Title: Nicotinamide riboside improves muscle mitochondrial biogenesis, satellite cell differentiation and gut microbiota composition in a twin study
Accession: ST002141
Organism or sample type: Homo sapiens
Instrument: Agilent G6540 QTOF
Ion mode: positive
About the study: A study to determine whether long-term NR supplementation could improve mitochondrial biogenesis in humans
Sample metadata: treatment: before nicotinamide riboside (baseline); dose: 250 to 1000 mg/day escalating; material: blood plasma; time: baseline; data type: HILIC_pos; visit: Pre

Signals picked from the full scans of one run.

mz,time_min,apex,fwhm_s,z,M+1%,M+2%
279.160,11.13,5.2e2,12,-,-,-
283.172,11.13,4.7e2,7,-,-,-
391.341,11.15,1.0e3,37,-,-,-
214.180,11.15,8.2e2,4,-,-,-
354.336,11.15,7.0e2,7,-,-,-
454.372,11.15,5.5e2,23,-,-,-
385.350,11.16,7.8e2,29,-,-,-
716.547,11.16,4.2e2,23,-,-,-
378.323,11.17,7.5e2,15,-,-,-
226.127,11.17,5.1e2,6,-,-,-
542.438,11.17,3.8e2,6,-,-,-
227.174,11.18,1.6e3,4,-,-,-
239.150,11.18,1.1e3,18,-,-,-
256.264,11.18,6.3e2,21,-,-,-
547.398,11.18,4.9e2,17,-,-,-
256.228,11.18,3.9e2,7,-,-,-
394.165,11.18,3.8e2,4,-,-,-
250.179,11.18,3.8e2,11,-,-,-
290.283,11.19,6.0e2,24,-,-,-
245.195,11.19,4.4e2,10,-,-,-
116.070,11.19,4.2e2,10,-,-,-
218.077,11.20,5.7e2,4,-,-,-
198.185,11.20,4.9e2,8,-,-,-
406.203,11.20,4.5e2,5,-,-,-
547.408,11.20,4.2e2,4,-,-,-
396.359,11.21,5.1e2,16,-,-,-
440.380,11.21,4.0e2,5,-,-,-
243.207,11.22,7.8e2,18,-,-,-
289.292,11.22,7.1e2,18,-,-,-
344.228,11.22,7.1e2,5,-,-,-
230.175,11.22,6.6e2,31,-,-,-
300.205,11.22,6.1e2,10,-,-,-
209.158,11.22,5.2e2,13,-,-,-
508.549,11.22,3.9e2,10,-,-,-
688.518,11.23,6.3e2,15,-,-,-
498.398,11.23,6.0e2,7,-,-,-
208.171,11.23,5.4e2,4,-,-,-
235.132,11.23,4.0e2,16,-,-,-
193.143,11.24,6.8e2,10,-,-,-
216.195,11.24,6.1e2,10,-,-,-
279.162,11.24,6.0e2,8,-,-,-
211.088,11.24,4.6e2,4,-,-,-
542.429,11.24,4.4e2,7,-,-,-
172.133,11.24,4.3e2,16,-,-,-
325.200,11.25,5.6e2,13,-,-,-
349.295,11.25,4.9e2,11,-,-,-
213.195,11.26,7.2e2,4,-,-,-
125.070,11.26,6.2e2,10,-,-,-
256.226,11.26,5.2e2,9,-,-,-
338.286,11.26,4.2e2,6,-,-,-
90.935,11.27,8.6e2,4,-,-,-
147.983,11.27,7.0e2,9,-,-,-
256.176,11.27,5.9e2,13,-,-,-
313.330,11.27,4.9e2,6,-,-,-
272.220,11.27,4.4e2,4,-,-,-
484.404,11.27,4.2e2,4,-,-,-
466.373,11.27,3.9e2,10,-,-,-
782.573,11.27,3.8e2,16,-,-,-
256.260,11.28,6.1e2,4,-,-,-
153.138,11.28,4.8e2,10,-,-,-
421.354,11.28,4.3e2,5,-,-,-
806.575,11.28,3.9e2,7,-,-,-
381.341,11.30,7.3e2,23,-,-,-
385.352,11.30,6.4e2,5,-,-,-
352.320,11.30,5.4e2,20,-,-,-
758.569,11.31,7.3e2,20,-,-,-
572.453,11.31,4.4e2,6,-,-,-
334.309,11.32,7.6e2,20,-,-,-
277.199,11.32,7.1e2,29,-,-,-
245.193,11.32,6.3e2,21,-,-,-
123.055,11.32,5.6e2,7,-,-,-
144.103,11.32,4.9e2,5,-,-,-
322.285,11.33,1.1e3,18,-,-,-
89.060,11.33,6.5e2,6,-,-,-
199.180,11.33,4.9e2,6,-,-,-
498.397,11.33,4.7e2,4,-,-,-
135.056,11.33,4.0e2,22,-,-,-
311.186,11.33,4.0e2,5,-,-,-
319.285,11.34,6.9e2,19,-,-,-
325.204,11.34,6.8e2,14,-,-,-
300.201,11.34,6.8e2,4,-,-,-
262.253,11.34,6.5e2,28,-,-,-
200.164,11.34,5.4e2,15,-,-,-
147.091,11.34,4.9e2,9,-,-,-
279.157,11.35,5.9e2,4,-,-,-
193.145,11.35,5.5e2,4,-,-,-
410.346,11.35,4.5e2,9,-,-,-
280.239,11.35,4.3e2,12,-,-,-
508.543,11.35,4.2e2,10,-,-,-
209.202,11.35,4.2e2,7,-,-,-
198.185,11.35,4.0e2,6,-,-,-
251.155,11.36,6.5e2,9,-,-,-
406.200,11.36,5.0e2,9,-,-,-
629.503,11.36,4.7e2,31,-,-,-
484.383,11.37,5.9e2,4,-,-,-
300.290,11.37,4.4e2,11,-,-,-
234.098,11.38,6.9e2,16,-,-,-
157.169,11.38,5.8e2,20,-,-,-
279.160,11.38,5.1e2,5,-,-,-
421.354,11.38,4.5e2,3,-,-,-
358.093,11.39,1.0e3,55,-,-,-
601.473,11.39,6.7e2,9,-,-,-
224.128,11.39,5.9e2,17,-,-,-
432.286,11.39,4.3e2,8,-,-,-
171.102,11.39,4.3e2,13,-,-,-
193.142,11.40,6.4e2,11,-,-,-
131.081,11.40,3.7e2,4,-,-,-
378.326,11.41,8.2e2,24,-,-,-
213.143,11.41,8.1e2,8,-,-,-
528.407,11.41,5.2e2,5,-,-,-
396.354,11.41,5.1e2,5,-,-,-
356.074,11.41,4.8e2,6,-,-,-
200.200,11.41,3.8e2,23,-,-,-
257.223,11.42,9.3e2,31,-,-,-
760.581,11.42,5.6e2,12,-,-,-
152.100,11.42,4.4e2,13,-,-,-
107.070,11.42,4.2e2,6,-,-,-
484.397,11.43,4.7e2,4,-,-,-
218.077,11.43,4.7e2,10,-,-,-
64.926,11.43,4.5e2,4,-,-,-
711.210,11.45,4.6e2,7,-,-,-
759.570,11.45,4.2e2,15,-,-,-
199.129,11.46,1.3e3,37,-,-,-
200.164,11.46,5.4e2,21,-,-,-
297.245,11.46,5.3e2,7,-,-,-
256.227,11.46,4.2e2,27,-,-,-
367.377,11.46,3.9e2,5,-,-,-
311.186,11.47,6.1e2,4,-,-,-
110.060,11.47,4.1e2,20,-,-,-
372.273,11.48,7.7e2,9,-,-,-
116.070,11.48,7.3e2,8,-,-,-
462.320,11.48,6.7e2,38,-,-,-
306.277,11.48,4.8e2,10,-,-,-
408.331,11.48,4.3e2,13,-,-,-
409.371,11.49,1.1e3,45,-,-,-
672.525,11.49,6.9e2,38,1,45,-
381.337,11.49,6.9e2,5,-,-,-
352.321,11.49,5.3e2,8,-,-,-
383.399,11.49,5.2e2,6,-,-,-
256.172,11.49,5.0e2,6,-,-,-
167.154,11.49,4.0e2,21,-,-,-
260.162,11.50,5.3e2,2,-,-,-
199.180,11.50,5.1e2,8,-,-,-
209.160,11.50,4.4e2,5,-,-,-
126.109,11.50,4.0e2,12,-,-,-
169.130,11.50,3.8e2,7,-,-,-
379.302,11.51,3.8e2,6,-,-,-
125.090,11.52,9.8e2,9,-,-,-
237.233,11.52,9.3e2,18,-,-,-
142.122,11.52,5.5e2,14,-,-,-
213.146,11.52,5.3e2,7,-,-,-
283.173,11.52,4.7e2,5,-,-,-
227.209,11.52,4.5e2,9,-,-,-
255.206,11.52,4.2e2,13,-,-,-
484.382,11.52,4.1e2,5,-,-,-
147.055,11.53,4.1e2,14,-,-,-
732.551,11.53,3.8e2,15,-,-,-
528.432,11.54,4.4e2,30,-,-,-
242.221,11.55,5.3e2,10,-,-,-
225.158,11.55,5.0e2,9,-,-,-
279.157,11.55,4.2e2,5,-,-,-
378.328,11.56,9.5e2,6,-,-,-
363.310,11.56,9.2e2,15,-,-,-
365.344,11.56,8.9e2,16,-,-,-
272.258,11.56,5.5e2,10,-,-,-
244.263,11.56,4.8e2,6,-,-,-
223.153,11.56,4.7e2,4,-,-,-
336.271,11.56,3.8e2,9,-,-,-
227.174,11.57,2.0e3,29,-,-,-
206.190,11.57,7.7e2,12,-,-,-
134.096,11.57,7.4e2,7,-,-,-
213.197,11.57,6.6e2,15,-,-,-
497.421,11.58,1.1e3,11,-,-,-
121.089,11.58,5.3e2,13,-,-,-
172.133,11.58,5.1e2,12,-,-,-
167.154,11.58,4.8e2,4,-,-,-
139.050,11.59,8.9e2,31,-,-,-
257.222,11.59,8.1e2,27,-,-,-
198.158,11.59,6.3e2,5,-,-,-
138.102,11.59,6.0e2,7,-,-,-
288.253,11.59,5.5e2,30,-,-,-
352.316,11.59,4.2e2,15,-,-,-
183.100,11.59,3.7e2,6,-,-,-
178.121,11.60,5.0e2,7,-,-,-
312.156,11.60,4.5e2,6,-,-,-
224.130,11.61,7.6e2,21,-,-,-
289.292,11.61,7.5e2,4,-,-,-
364.308,11.61,7.1e2,6,-,-,-
145.076,11.61,5.7e2,34,-,-,-
146.060,11.61,4.6e2,3,-,-,-
250.181,11.61,4.1e2,11,-,-,-
172.169,11.62,5.9e2,18,-,-,-
245.192,11.62,5.5e2,4,-,-,-
256.263,11.64,8.3e2,21,-,-,-
111.091,11.64,5.3e2,13,-,-,-
243.139,11.64,5.1e2,6,-,-,-
176.144,11.64,5.0e2,7,-,-,-
383.402,11.64,4.8e2,9,-,-,-
676.682,11.64,4.3e2,20,-,-,-
341.133,11.64,4.0e2,10,-,-,-
235.131,11.65,5.9e2,9,-,-,-
484.407,11.65,5.2e2,10,-,-,-
147.985,11.65,4.9e2,4,-,-,-
343.296,11.65,4.5e2,20,-,-,-
407.335,11.65,4.1e2,13,-,-,-
174.127,11.65,4.0e2,18,-,-,-
337.324,11.66,8.9e2,10,-,-,-
313.330,11.66,6.2e2,8,-,-,-
629.501,11.66,5.6e2,4,-,-,-
716.552,11.66,4.3e2,20,-,-,-
277.201,11.67,6.7e2,5,-,-,-
659.518,11.67,4.6e2,4,-,-,-
344.225,11.67,4.2e2,6,-,-,-
208.170,11.68,6.8e2,10,-,-,-
440.359,11.68,6.2e2,8,-,-,-
228.229,11.68,5.8e2,13,-,-,-
211.143,11.68,5.2e2,9,-,-,-
453.350,11.68,4.7e2,12,-,-,-
394.316,11.68,4.1e2,9,-,-,-
378.326,11.69,1.0e3,13,-,-,-
325.200,11.69,6.8e2,17,-,-,-
199.180,11.69,5.0e2,5,-,-,-
135.055,11.69,4.7e2,7,-,-,-
392.289,11.69,4.5e2,9,-,-,-
337.329,11.70,7.5e2,4,-,-,-
131.081,11.70,5.2e2,4,-,-,-
167.118,11.70,4.6e2,8,-,-,-
225.121,11.70,3.7e2,13,-,-,-
300.204,11.71,6.3e2,7,-,-,-
369.348,11.71,5.0e2,11,-,-,-
137.071,11.72,6.9e2,26,-,-,-
211.088,11.72,4.4e2,6,-,-,-
210.161,11.72,3.7e2,4,-,-,-
226.180,11.73,2.1e3,44,-,-,-
64.016,11.73,8.8e2,6,-,-,-
181.169,11.73,5.9e2,33,-,-,-
528.428,11.73,4.3e2,7,-,-,-
153.138,11.74,5.8e2,23,-,-,-
311.184,11.74,5.3e2,15,-,-,-
325.204,11.74,5.1e2,5,-,-,-
166.085,11.74,4.1e2,6,-,-,-
710.206,11.75,9.3e2,60,-,-,-
319.284,11.75,7.2e2,12,-,-,-
198.158,11.75,6.9e2,7,-,-,-
279.162,11.75,5.6e2,4,-,-,-
138.101,11.75,5.5e2,17,-,-,-
146.060,11.75,4.4e2,6,-,-,-
185.166,11.75,3.9e2,14,-,-,-
394.165,11.76,8.2e2,30,-,-,-
454.374,11.76,7.6e2,9,-,-,-
344.228,11.76,4.9e2,6,-,-,-
128.107,11.76,4.5e2,10,-,-,-
240.084,11.76,4.2e2,10,-,-,-
294.249,11.76,4.1e2,7,-,-,-
164.143,11.77,5.4e2,22,-,-,-
372.272,11.78,6.1e2,4,-,-,-
367.374,11.78,4.3e2,16,-,-,-
90.935,11.79,1.1e3,26,-,-,-
410.345,11.79,6.3e2,13,-,-,-
300.200,11.79,5.1e2,4,-,-,-
295.223,11.79,4.4e2,7,-,-,-
279.157,11.80,5.1e2,7,-,-,-
140.126,11.80,4.8e2,5,-,-,-
240.197,11.80,4.6e2,7,-,-,-
708.511,11.80,4.3e2,45,-,-,-
195.148,11.81,1.3e3,28,-,-,-
131.163,11.81,6.7e2,3,-,-,-
313.330,11.81,5.2e2,26,-,-,-
440.379,11.81,5.1e2,9,-,-,-
341.130,11.81,5.0e2,11,-,-,-
702.536,11.82,8.9e2,40,-,-,-
223.218,11.82,6.1e2,14,-,-,-
659.512,11.82,5.9e2,24,-,-,-
676.679,11.82,5.0e2,6,-,-,-
406.203,11.82,4.7e2,19,-,-,-
117.102,11.83,1.2e3,12,-,-,-
214.183,11.83,7.5e2,6,-,-,-
280.238,11.83,7.2e2,40,-,-,-
169.087,11.83,5.5e2,6,-,-,-
147.093,11.83,4.2e2,2,-,-,-
334.308,11.84,9.4e2,29,-,-,-
178.159,11.84,7.6e2,15,-,-,-
672.525,11.84,6.3e2,23,-,-,-
251.186,11.84,5.6e2,15,-,-,-
123.055,11.84,5.5e2,16,-,-,-
312.157,11.84,5.5e2,5,-,-,-
256.177,11.84,5.0e2,7,-,-,-
151.130,11.84,4.5e2,5,-,-,-
746.562,11.85,5.6e2,10,-,-,-
410.348,11.85,5.1e2,3,-,-,-
200.129,11.85,4.8e2,4,-,-,-
356.317,11.85,4.5e2,13,-,-,-
152.100,11.85,4.4e2,8,-,-,-
163.131,11.85,4.3e2,13,-,-,-
294.211,11.85,3.9e2,6,-,-,-
428.337,11.86,1.6e3,91,-,-,-
235.134,11.86,7.3e2,4,-,-,-
422.348,11.86,6.6e2,18,-,-,-
62.929,11.86,6.3e2,34,-,-,-
107.070,11.86,5.5e2,35,-,-,-
354.334,11.86,5.4e2,21,-,-,-
300.289,11.86,4.1e2,7,-,-,-
924.016,11.86,3.7e2,14,-,-,-
141.101,11.87,4.9e2,9,-,-,-
131.080,11.87,4.8e2,17,-,-,-
679.508,11.87,4.2e2,12,-,-,-
262.254,11.88,7.1e2,23,-,-,-
337.328,11.88,6.9e2,11,-,-,-
289.294,11.88,5.7e2,13,-,-,-
251.155,11.88,5.7e2,7,-,-,-
711.208,11.88,5.6e2,10,-,-,-
542.428,11.88,4.9e2,9,-,-,-
368.307,11.88,4.5e2,5,-,-,-
645.497,11.88,4.4e2,14,-,-,-
466.376,11.88,4.4e2,7,-,-,-
268.227,11.88,4.3e2,12,-,-,-
514.404,11.88,4.0e2,4,-,-,-
152.117,11.89,6.8e2,12,-,-,-
230.178,11.89,4.6e2,9,-,-,-
484.383,11.89,4.5e2,7,-,-,-
209.163,11.90,8.7e2,22,-,-,-
234.097,11.90,7.0e2,20,-,-,-
279.161,11.90,6.8e2,13,-,-,-
496.341,11.90,6.6e2,7,-,-,-
156.138,11.90,6.3e2,7,-,-,-
300.200,11.91,5.1e2,10,-,-,-
283.281,11.91,4.2e2,11,-,-,-
61.039,11.91,4.1e2,11,-,-,-
110.059,11.92,6.2e2,9,-,-,-
470.394,11.92,4.8e2,9,-,-,-
152.103,11.92,4.3e2,4,-,-,-
255.206,11.92,4.2e2,9,-,-,-
128.108,11.93,5.9e2,4,-,-,-
463.324,11.93,4.4e2,4,-,-,-
211.139,11.93,3.8e2,4,-,-,-
224.132,11.94,5.7e2,5,-,-,-
123.058,11.94,4.4e2,7,-,-,-
356.076,11.94,4.2e2,27,-,-,-
498.405,11.95,5.9e2,18,-,-,-
272.258,11.95,4.8e2,9,-,-,-
590.424,11.95,4.1e2,7,-,-,-
408.332,11.96,6.6e2,16,-,-,-
223.989,11.96,6.3e2,13,-,-,-
440.380,11.96,5.6e2,4,-,-,-
167.116,11.96,5.3e2,10,-,-,-
396.360,11.96,4.3e2,10,-,-,-
240.199,11.96,4.1e2,4,-,-,-
510.401,11.96,3.7e2,8,-,-,-
214.180,11.97,9.9e2,19,-,-,-
169.132,11.97,4.4e2,8,-,-,-
365.344,11.98,8.0e2,9,-,-,-
185.163,11.98,5.6e2,4,-,-,-
200.201,11.98,4.1e2,15,-,-,-
305.269,11.98,4.0e2,4,-,-,-
193.142,12.00,9.4e2,31,-,-,-
216.196,12.00,9.1e2,10,-,-,-
267.173,12.00,4.2e2,8,-,-,-
182.136,12.00,4.1e2,7,-,-,-
341.355,12.00,3.7e2,15,-,-,-
223.216,12.01,6.9e2,15,-,-,-
290.285,12.01,6.8e2,17,-,-,-
256.174,12.01,6.2e2,10,-,-,-
364.304,12.01,5.7e2,8,-,-,-
277.199,12.02,7.3e2,8,-,-,-
183.146,12.02,3.8e2,4,-,-,-
153.138,12.03,6.3e2,10,-,-,-
312.155,12.03,5.5e2,4,-,-,-
323.291,12.03,4.3e2,4,-,-,-
243.207,12.04,8.4e2,64,-,-,-
184.145,12.04,4.9e2,15,-,-,-
227.174,12.05,2.2e3,31,-,-,-
114.056,12.05,1.1e3,13,-,-,-
164.143,12.05,7.6e2,3,-,-,-
131.162,12.05,6.3e2,10,-,-,-
294.251,12.05,4.8e2,5,-,-,-
211.143,12.05,4.2e2,4,-,-,-
156.138,12.05,3.8e2,3,-,-,-
337.323,12.06,6.6e2,13,-,-,-
440.384,12.06,6.2e2,11,-,-,-
676.683,12.06,5.1e2,9,-,-,-
183.101,12.06,4.5e2,9,-,-,-
484.410,12.06,4.4e2,5,-,-,-
208.133,12.06,4.3e2,4,-,-,-
383.399,12.07,4.3e2,12,-,-,-
283.181,12.08,6.1e2,6,-,-,-
138.102,12.08,5.4e2,15,-,-,-
462.323,12.08,4.3e2,6,-,-,-
252.124,12.08,3.9e2,4,-,-,-
240.195,12.09,5.9e2,10,-,-,-
283.175,12.09,5.8e2,9,-,-,-
147.055,12.09,5.4e2,15,-,-,-
256.263,12.09,4.9e2,20,-,-,-
359.094,12.09,4.1e2,4,-,-,-
117.102,12.10,1.3e3,10,-,-,-
141.101,12.10,4.1e2,11,-,-,-
225.125,12.10,3.9e2,4,-,-,-
318.026,12.11,7.1e2,7,-,-,-
223.990,12.11,5.3e2,20,-,-,-
230.175,12.11,4.9e2,12,-,-,-
228.231,12.11,4.7e2,7,-,-,-
